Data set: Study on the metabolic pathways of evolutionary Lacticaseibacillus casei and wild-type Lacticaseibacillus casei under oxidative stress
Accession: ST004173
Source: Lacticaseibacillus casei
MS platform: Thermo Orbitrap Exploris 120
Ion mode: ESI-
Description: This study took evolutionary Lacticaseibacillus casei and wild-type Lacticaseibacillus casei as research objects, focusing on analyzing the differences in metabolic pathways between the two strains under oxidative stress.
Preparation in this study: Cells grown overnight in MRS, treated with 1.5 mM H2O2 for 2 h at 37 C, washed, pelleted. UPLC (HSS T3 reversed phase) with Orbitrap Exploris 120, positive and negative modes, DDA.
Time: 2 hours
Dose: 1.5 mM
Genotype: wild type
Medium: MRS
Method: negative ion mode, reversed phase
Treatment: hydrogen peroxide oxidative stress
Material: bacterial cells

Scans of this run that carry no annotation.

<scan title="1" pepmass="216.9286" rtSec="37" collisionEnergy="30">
<mass>78.9590 96.9696 198.9180</mass>
<height>24 100 9</height>
</scan>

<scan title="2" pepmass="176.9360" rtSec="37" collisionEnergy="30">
<mass>78.9590 158.9255 176.9360</mass>
<height>100 36 42</height>
</scan>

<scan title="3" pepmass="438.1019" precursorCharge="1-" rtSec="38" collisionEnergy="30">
<mass>78.9590 96.9696</mass>
<height>7 100</height>
</scan>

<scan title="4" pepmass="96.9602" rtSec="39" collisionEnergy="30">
<mass>78.9590 96.9603</mass>
<height>100 16</height>
</scan>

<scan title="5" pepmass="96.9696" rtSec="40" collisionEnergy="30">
<mass>78.9590 96.9696</mass>
<height>86 100</height>
</scan>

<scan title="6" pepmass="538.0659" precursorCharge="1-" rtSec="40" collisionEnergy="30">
<mass>78.9591 96.9696 110.0360 176.9360 194.9467 195.0511 304.0350</mass>
<height>6 100 2 15 8 15 2</height>
</scan>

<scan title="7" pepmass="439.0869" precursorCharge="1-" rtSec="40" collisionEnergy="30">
<mass>78.9590 96.9603 96.9695</mass>
<height>6 15 100</height>
</scan>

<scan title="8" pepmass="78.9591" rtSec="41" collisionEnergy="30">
<mass>78.9187 78.9591</mass>
<height>1 100</height>
</scan>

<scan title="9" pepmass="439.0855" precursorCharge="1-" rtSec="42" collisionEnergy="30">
<mass>78.9591 96.9604 96.9698 187.0729 341.1488</mass>
<height>8 43 100 3 11</height>
</scan>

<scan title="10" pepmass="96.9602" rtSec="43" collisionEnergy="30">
<mass>78.9590 96.9602</mass>
<height>56 100</height>
</scan>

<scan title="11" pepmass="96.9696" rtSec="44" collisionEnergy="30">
<mass>78.9590 96.9694</mass>
<height>88 100</height>
</scan>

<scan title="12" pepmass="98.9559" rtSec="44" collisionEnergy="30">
<mass>55.0189 71.0138 78.9591 80.9633 98.9561</mass>
<height>1 2 1 4 100</height>
</scan>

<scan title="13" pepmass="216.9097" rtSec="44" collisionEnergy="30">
<mass>78.9590 96.9603 96.9695 128.0355</mass>
<height>5 100 18 2</height>
</scan>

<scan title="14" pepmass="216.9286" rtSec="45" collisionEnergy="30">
<mass>78.9590 96.9601</mass>
<height>2 100</height>
</scan>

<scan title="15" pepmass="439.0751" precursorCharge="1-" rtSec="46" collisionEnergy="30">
<mass>78.9590 96.9603 96.9696</mass>
<height>2 100 34</height>
</scan>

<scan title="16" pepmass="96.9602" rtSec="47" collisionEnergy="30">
<mass>78.9591 96.9602</mass>
<height>9 100</height>
</scan>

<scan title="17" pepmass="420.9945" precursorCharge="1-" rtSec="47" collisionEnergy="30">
<mass>78.9590 96.9601 111.0089 191.0199 211.0013 323.0287</mass>
<height>7 100 6 9 7 30</height>
</scan>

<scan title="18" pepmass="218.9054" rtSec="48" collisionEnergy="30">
<mass>96.9601 98.9561 98.9643 218.9069</mass>
<height>94 100 19 4</height>
</scan>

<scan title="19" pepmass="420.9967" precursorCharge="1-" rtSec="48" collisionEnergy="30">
<mass>78.9591 96.9601 111.0089 191.0198 211.0017 323.0288</mass>
<height>8 100 6 11 5 33</height>
</scan>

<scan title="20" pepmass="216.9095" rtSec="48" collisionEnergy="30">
<mass>96.9601</mass>
<height>100</height>
</scan>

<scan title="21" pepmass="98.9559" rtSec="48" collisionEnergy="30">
<mass>71.0138 80.9633 98.9561</mass>
<height>1 1 100</height>
</scan>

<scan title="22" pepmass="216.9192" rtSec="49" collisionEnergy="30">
<mass>96.9601</mass>
<height>100</height>
</scan>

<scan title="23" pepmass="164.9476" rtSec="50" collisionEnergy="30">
<mass>44.9982 59.0137 62.9909 75.0088 78.9590 87.0087 89.0246 96.9602 96.9696 99.0089 129.0194 147.0299 147.0455</mass>
<height>3 5 3 35 5 2 4 100 46 5 5 5 4</height>
</scan>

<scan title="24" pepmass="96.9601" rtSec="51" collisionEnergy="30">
<mass>78.9591 96.9602</mass>
<height>11 100</height>
</scan>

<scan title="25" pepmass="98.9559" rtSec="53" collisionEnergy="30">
<mass>55.0189 71.0139 78.9590 80.9632 98.9560</mass>
<height>1 2 1 2 100</height>
</scan>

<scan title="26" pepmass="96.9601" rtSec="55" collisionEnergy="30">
<mass>78.9590 96.9602</mass>
<height>15 100</height>
</scan>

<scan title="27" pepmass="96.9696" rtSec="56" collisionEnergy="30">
<mass>78.9590 96.9694</mass>
<height>96 100</height>
</scan>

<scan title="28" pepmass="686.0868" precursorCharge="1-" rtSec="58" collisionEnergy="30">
<mass>78.9590 96.9695 111.0199 211.0013 323.0287 362.0506</mass>
<height>16 3 3 100 37 40</height>
</scan>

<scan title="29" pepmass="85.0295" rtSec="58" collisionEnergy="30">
<mass>57.0345 85.0295</mass>
<height>5 100</height>
</scan>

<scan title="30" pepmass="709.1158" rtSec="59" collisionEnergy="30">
<mass>78.9590 96.9602 96.9696 134.0475 150.0418 191.0199 211.0014 306.0775 346.0556 362.0505 363.0525 452.1426 469.1703</mass>
<height>35 3 4 2 4 6 98 2 32 100 3 3 3</height>
</scan>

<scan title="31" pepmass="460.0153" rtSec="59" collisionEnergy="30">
<mass>78.9590 96.9601 211.0014 362.0506</mass>
<height>16 100 31 45</height>
</scan>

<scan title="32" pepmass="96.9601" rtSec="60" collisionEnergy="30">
<mass>78.9590 96.9602</mass>
<height>16 100</height>
</scan>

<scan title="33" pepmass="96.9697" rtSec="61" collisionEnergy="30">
<mass>78.9590 96.9694</mass>
<height>89 100</height>
</scan>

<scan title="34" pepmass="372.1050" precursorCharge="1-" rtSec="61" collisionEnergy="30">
<mass>128.0354</mass>
<height>100</height>
</scan>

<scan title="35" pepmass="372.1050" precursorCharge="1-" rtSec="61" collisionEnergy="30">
<mass>128.0354 129.0390 155.9516 197.9859 199.9414 200.9732 241.0047 269.9706</mass>
<height>100 39 11 3 4 2 2 2</height>
</scan>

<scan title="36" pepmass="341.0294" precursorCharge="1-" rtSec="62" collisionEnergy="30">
<mass>78.9591 96.9604 96.9697 180.0667 191.0203</mass>
<height>8 42 100 4 3</height>
</scan>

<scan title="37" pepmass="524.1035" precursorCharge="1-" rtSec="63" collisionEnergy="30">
<mass>96.9602 128.0357 150.0422 344.0401</mass>
<height>3 3 100 23</height>
</scan>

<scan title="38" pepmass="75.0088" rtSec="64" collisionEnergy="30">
<mass>47.0139 72.9932 75.0088</mass>
<height>1 2 100</height>
</scan>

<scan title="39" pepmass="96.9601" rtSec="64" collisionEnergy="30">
<mass>78.9591 96.9601</mass>
<height>24 100</height>
</scan>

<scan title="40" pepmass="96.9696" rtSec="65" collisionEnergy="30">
<mass>78.9590 96.9694</mass>
<height>87 100</height>
</scan>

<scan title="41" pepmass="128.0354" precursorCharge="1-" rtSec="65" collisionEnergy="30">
<mass>85.0295 128.0354</mass>
<height>4 100</height>
</scan>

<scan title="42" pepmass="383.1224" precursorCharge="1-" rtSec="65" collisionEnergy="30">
<mass>163.0403 180.0667 202.0487 383.1227</mass>
<height>3 100 35 7</height>
</scan>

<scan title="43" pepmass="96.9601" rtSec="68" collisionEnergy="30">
<mass>78.9590 96.9601</mass>
<height>20 100</height>
</scan>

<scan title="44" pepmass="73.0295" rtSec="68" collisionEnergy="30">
<mass>44.9982 73.0295</mass>
<height>1 100</height>
</scan>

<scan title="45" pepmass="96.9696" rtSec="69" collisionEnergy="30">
<mass>78.9590 96.9694</mass>
<height>90 100</height>
</scan>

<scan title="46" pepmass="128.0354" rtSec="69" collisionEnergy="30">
<mass>85.0295 128.0353</mass>
<height>2 100</height>
</scan>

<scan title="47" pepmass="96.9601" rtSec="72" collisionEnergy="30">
<mass>78.9590 96.9601</mass>
<height>26 100</height>
</scan>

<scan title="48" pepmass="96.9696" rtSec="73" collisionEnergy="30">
<mass>78.9590 96.9694</mass>
<height>90 100</height>
</scan>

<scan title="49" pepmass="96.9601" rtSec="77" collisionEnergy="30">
<mass>78.9590 96.9601</mass>
<height>23 100</height>
</scan>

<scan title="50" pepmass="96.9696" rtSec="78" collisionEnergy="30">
<mass>78.9590 96.9694</mass>
<height>89 100</height>
</scan>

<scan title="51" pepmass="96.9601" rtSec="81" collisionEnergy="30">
<mass>78.9590 96.9601</mass>
<height>23 100</height>
</scan>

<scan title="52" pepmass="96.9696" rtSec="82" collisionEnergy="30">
<mass>78.9590 96.9694</mass>
<height>90 100</height>
</scan>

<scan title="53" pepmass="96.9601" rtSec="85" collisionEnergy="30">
<mass>78.9590 96.9601</mass>
<height>23 100</height>
</scan>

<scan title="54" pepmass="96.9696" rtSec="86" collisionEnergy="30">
<mass>78.9590 96.9694</mass>
<height>86 100</height>
</scan>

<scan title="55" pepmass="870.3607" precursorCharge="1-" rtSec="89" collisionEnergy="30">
<mass>469.2050 499.2170 526.2238 556.2386 595.2484 612.2739 613.2618 637.2613 652.2692 654.2877 670.2864 709.2946 765.3220 804.3347 822.3372 823.3446 834.3442 835.3347 840.3493 841.3458 852.3519 870.3605</mass>
<height>10 4 8 3 5 4 5 3 4 4 2 2 5 3 23 2 3 3 100 8 17 63</height>
</scan>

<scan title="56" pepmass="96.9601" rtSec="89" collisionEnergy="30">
<mass>78.9590 96.9601</mass>
<height>24 100</height>
</scan>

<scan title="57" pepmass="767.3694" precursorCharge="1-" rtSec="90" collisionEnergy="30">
<mass>145.0993 242.1507 299.1723 338.1481 345.1570 406.1754 432.1570 467.2623 468.2650 524.2844 529.2067 595.3215 675.3111 676.3130 723.3914 749.3594 750.3561 767.3779</mass>
<height>2 21 2 3 8 4 2 25 3 4 4 20 100 8 2 47 6 25</height>
</scan>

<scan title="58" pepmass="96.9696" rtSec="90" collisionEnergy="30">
<mass>78.9590 96.9694</mass>
<height>89 100</height>
</scan>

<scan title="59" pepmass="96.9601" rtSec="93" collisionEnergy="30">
<mass>78.9590 96.9601</mass>
<height>22 100</height>
</scan>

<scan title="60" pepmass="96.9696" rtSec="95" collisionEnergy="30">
<mass>78.9590 96.9694</mass>
<height>89 100</height>
</scan>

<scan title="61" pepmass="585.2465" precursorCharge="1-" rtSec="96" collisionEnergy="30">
<mass>153.0671 257.0615 268.1419 270.1576 323.1729 327.1779 339.1312 393.1391 408.1529 410.1788 437.2029 477.2480 479.2285 494.2230 521.2476 521.3489 524.2095 541.2424 542.2230 543.2268 570.2216 585.2438</mass>
<height>5 5 5 12 6 13 4 11 16 7 4 4 8 45 100 4 6 7 7 4 38 81</height>
</scan>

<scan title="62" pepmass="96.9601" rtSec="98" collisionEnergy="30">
<mass>78.9590 96.9601</mass>
<height>22 100</height>
</scan>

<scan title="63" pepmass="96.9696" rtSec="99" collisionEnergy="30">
<mass>78.9590 96.9694</mass>
<height>87 100</height>
</scan>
